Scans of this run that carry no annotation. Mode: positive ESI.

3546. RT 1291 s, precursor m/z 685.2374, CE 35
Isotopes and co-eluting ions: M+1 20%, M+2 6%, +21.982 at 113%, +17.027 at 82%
325.459 : 999; 342.933 : 904; 499.132 : 484; 430.372 : 285

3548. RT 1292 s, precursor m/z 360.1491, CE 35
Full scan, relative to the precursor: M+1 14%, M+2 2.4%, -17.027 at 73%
342.829 : 999; 325.323 : 53; 344.662 : 48; 331.952 : 25

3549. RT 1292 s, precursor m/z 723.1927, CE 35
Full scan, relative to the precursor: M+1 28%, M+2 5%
392.274 : 999

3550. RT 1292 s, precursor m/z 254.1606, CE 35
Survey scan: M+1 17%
195.157 : 999; 194.090 : 548; 237.191 : 490; 212.137 : 47; 220.250 : 27; 236.257 : 23

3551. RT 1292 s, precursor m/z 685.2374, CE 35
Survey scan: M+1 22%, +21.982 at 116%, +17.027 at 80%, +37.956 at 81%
594.084 : 999; 431.198 : 776

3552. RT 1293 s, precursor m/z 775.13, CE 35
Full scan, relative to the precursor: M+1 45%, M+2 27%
739.120 : 999; 277.056 : 63

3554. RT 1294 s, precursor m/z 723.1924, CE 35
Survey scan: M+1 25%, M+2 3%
381.120 : 999; 617.756 : 363; 396.137 : 247

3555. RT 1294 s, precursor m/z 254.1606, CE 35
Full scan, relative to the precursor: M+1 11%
195.109 : 999; 194.086 : 761; 237.190 : 524; 212.076 : 63; 220.250 : 49; 166.129 : 37

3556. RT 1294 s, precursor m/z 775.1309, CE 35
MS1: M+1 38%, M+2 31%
739.071 : 999; 433.204 : 159; 656.731 : 78; 678.872 : 77

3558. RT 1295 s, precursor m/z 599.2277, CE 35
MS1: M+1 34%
257.155 : 999; 581.015 : 389

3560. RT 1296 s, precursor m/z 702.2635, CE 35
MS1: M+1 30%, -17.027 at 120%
528.450 : 999

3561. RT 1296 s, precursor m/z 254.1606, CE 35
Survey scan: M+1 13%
195.074 : 999; 194.081 : 661; 237.086 : 501; 212.089 : 51; 220.004 : 34

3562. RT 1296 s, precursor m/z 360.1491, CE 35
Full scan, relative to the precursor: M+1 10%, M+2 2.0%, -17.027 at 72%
343.895 : 999; 100.743 : 628; 168.264 : 330; 315.311 : 312; 251.175 : 174

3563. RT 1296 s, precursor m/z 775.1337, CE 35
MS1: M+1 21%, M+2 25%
739.205 : 999

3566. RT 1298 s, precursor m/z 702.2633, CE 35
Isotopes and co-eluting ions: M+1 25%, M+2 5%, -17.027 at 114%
567.715 : 999; 666.979 : 507; 401.146 : 350; 406.330 : 211; 684.705 : 163

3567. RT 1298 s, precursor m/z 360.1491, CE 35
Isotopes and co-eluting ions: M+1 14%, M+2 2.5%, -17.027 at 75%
343.902 : 999; 303.767 : 490; 315.958 : 400; 285.043 : 338; 271.087 : 240; 332.180 : 132; 315.184 : 69

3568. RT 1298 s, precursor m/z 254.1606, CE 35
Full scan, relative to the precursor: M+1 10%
196.042 : 999; 195.070 : 918; 238.198 : 601; 237.153 : 221; 194.095 : 216; 213.106 : 75; 212.016 : 25

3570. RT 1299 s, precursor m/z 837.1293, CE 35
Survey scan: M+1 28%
739.272 : 999; 675.065 : 223

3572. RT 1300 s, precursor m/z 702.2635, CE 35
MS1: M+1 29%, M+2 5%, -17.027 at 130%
266.821 : 999; 587.549 : 662

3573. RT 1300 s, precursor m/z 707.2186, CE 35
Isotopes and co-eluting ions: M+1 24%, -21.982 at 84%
365.254 : 999; 366.225 : 882

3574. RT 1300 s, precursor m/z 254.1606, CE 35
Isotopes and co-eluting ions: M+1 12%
195.091 : 999; 196.027 : 784; 238.205 : 535; 194.085 : 198; 237.075 : 158; 213.062 : 53; 221.253 : 33; 212.230 : 32

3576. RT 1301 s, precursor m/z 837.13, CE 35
494.973 : 999; 738.878 : 969; 453.198 : 489; 614.954 : 317; 397.168 : 269

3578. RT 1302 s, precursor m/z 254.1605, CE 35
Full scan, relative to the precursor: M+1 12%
195.073 : 999; 196.030 : 681; 194.098 : 410; 238.138 : 397; 237.094 : 293; 213.005 : 34; 221.182 : 32; 212.109 : 30; 220.158 : 21

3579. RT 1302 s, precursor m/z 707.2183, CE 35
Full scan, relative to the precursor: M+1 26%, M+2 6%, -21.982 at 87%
365.097 : 999; 366.077 : 675; 610.277 : 492; 510.098 : 284

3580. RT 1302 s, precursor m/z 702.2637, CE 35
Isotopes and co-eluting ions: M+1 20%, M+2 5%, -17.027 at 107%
583.383 : 999; 427.888 : 612

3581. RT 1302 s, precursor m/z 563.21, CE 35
221.126 : 999; 195.103 : 327; 202.812 : 151; 470.663 : 138

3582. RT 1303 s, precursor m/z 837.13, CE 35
494.939 : 999; 428.761 : 984; 280.240 : 334

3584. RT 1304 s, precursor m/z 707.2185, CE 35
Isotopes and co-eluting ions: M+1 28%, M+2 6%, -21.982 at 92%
366.277 : 999; 365.025 : 338; 690.868 : 265; 672.030 : 32

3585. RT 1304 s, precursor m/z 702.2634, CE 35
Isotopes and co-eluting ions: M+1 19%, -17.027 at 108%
680.012 : 999; 684.661 : 657; 607.199 : 546; 522.798 : 434

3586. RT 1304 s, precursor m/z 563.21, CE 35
221.100 : 999; 202.883 : 599

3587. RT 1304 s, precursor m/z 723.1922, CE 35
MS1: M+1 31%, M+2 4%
511.410 : 999; 705.738 : 867

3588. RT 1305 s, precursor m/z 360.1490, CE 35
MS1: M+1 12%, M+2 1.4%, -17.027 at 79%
344.120 : 999; 314.933 : 435; 352.144 : 377; 343.392 : 374; 271.305 : 185; 302.274 : 93

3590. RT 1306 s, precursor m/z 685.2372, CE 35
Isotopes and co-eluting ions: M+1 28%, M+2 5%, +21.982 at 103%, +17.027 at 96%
649.030 : 999; 666.306 : 732; 355.190 : 701; 325.163 : 488; 475.168 : 304; 481.139 : 303

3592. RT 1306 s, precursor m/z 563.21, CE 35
203.001 : 999; 221.085 : 755; 175.191 : 323; 465.089 : 162; 439.071 : 52

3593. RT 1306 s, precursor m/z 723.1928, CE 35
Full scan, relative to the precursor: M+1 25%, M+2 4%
613.167 : 999

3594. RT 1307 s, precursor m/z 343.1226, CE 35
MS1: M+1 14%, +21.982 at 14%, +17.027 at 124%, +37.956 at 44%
327.314 : 999; 326.222 : 736; 243.141 : 365

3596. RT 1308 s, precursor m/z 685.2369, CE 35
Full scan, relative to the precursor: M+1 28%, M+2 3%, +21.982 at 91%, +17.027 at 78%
297.117 : 999; 624.696 : 953; 429.124 : 364; 374.723 : 261

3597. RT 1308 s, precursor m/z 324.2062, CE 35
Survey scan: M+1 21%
268.200 : 999; 212.115 : 32; 251.989 : 20

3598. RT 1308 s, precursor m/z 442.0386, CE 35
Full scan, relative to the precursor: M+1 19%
396.072 : 999; 414.162 : 26

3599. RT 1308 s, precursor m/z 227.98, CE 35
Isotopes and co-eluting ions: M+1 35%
186.934 : 999

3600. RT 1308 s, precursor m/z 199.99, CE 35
158.864 : 999

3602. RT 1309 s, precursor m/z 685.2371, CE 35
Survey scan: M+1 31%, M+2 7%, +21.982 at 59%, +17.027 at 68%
575.184 : 999; 611.719 : 551; 324.951 : 269

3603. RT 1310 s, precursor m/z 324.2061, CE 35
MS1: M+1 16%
268.162 : 999; 212.173 : 33

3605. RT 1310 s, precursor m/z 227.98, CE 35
186.962 : 999; 210.148 : 34; 198.709 : 23

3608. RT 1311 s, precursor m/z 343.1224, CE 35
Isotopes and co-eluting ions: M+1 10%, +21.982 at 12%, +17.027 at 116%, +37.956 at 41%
325.024 : 999; 151.975 : 131; 289.698 : 47; 289.046 : 45; 325.756 : 36; 145.143 : 33; 181.012 : 21

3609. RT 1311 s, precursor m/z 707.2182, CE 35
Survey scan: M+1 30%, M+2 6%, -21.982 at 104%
365.317 : 999; 347.175 : 110; 490.626 : 79

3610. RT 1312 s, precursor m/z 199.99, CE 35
158.897 : 999; 182.024 : 33

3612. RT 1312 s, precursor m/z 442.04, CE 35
396.022 : 999; 336.070 : 77; 343.900 : 30; 432.024 : 30; 275.770 : 22

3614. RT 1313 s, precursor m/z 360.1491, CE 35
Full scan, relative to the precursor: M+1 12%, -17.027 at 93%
342.845 : 999; 319.005 : 175; 325.042 : 96; 346.139 : 47; 315.355 : 32; 313.701 : 27; 351.258 : 26; 199.909 : 22

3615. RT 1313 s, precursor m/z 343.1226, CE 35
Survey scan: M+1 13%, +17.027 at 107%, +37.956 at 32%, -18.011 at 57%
325.052 : 999; 162.880 : 142; 301.839 : 132; 180.790 : 116; 198.987 : 101; 134.842 : 70

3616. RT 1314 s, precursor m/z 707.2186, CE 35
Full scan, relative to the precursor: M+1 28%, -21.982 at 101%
365.290 : 999

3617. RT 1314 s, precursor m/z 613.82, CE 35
567.816 : 999; 595.780 : 601; 415.049 : 265

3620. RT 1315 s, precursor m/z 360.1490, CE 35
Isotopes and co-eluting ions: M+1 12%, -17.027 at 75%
342.999 : 999; 324.837 : 201; 342.304 : 142; 328.904 : 67; 268.080 : 26

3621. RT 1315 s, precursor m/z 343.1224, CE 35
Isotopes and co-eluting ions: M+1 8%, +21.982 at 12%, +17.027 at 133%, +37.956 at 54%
324.882 : 999; 288.762 : 66; 290.176 : 54; 278.221 : 32; 259.822 : 23

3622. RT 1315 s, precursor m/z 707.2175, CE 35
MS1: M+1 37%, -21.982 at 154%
365.228 : 999; 563.014 : 147; 568.035 : 75

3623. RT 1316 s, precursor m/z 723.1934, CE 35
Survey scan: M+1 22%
502.993 : 999

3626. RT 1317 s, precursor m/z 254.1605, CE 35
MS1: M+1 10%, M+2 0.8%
195.088 : 999; 194.087 : 630; 237.096 : 479; 212.087 : 55; 220.077 : 38

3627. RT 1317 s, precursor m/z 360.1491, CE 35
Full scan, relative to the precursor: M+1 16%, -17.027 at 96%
342.943 : 999; 325.124 : 135; 319.072 : 84; 324.135 : 53; 186.216 : 37

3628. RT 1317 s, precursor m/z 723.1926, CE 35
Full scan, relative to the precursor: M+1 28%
713.391 : 999

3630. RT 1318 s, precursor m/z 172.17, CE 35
130.917 : 999; 166.977 : 66; 154.951 : 65; 160.008 : 33

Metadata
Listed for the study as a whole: food metagenome, blank sample
Mass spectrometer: LTQ-FT (Thermo Fisher Scientific)
Sample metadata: organism: food metagenome; food: Liquid milk
Dataset: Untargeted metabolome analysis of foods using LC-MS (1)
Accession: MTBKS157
